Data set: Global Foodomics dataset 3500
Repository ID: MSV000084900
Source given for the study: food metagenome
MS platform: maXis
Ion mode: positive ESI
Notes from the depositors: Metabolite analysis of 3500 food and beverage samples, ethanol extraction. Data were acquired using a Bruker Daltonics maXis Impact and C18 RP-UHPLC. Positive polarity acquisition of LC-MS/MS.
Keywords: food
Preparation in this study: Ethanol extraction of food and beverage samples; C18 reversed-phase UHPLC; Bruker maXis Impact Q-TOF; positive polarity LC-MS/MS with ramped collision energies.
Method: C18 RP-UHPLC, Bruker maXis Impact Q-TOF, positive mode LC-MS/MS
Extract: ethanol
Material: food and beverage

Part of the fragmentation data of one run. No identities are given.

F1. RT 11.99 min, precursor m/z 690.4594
strong (>30%): 690.4581
medium (5-30%): 309.2764
weak (<5%): 687.4412

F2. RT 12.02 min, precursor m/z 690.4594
strong (>30%): 690.4618
medium (5-30%): 687.4432
weak (<5%): 309.2799

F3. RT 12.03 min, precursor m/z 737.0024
strong (>30%): 737.0045
medium (5-30%): 309.2785 599.4952 734.4897 734.9894 735.4403 735.4942

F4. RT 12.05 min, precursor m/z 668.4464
strong (>30%): 668.4467
weak (<5%): 309.2738 622.0320

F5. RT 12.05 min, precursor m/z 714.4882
strong (>30%): 714.4896
medium (5-30%): 309.2762 712.4659 712.9752
weak (<5%): 711.5592

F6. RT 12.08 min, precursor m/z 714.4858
strong (>30%): 714.4894
medium (5-30%): 711.5802 712.4719 712.9745

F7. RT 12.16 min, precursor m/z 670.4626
strong (>30%): 670.4636
medium (5-30%): 309.2727 667.5459 668.5443 668.9465
weak (<5%): 668.4180

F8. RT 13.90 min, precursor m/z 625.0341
strong (>30%): 622.0291
medium (5-30%): 540.0060 623.0315
weak (<5%): 477.9897 558.0151
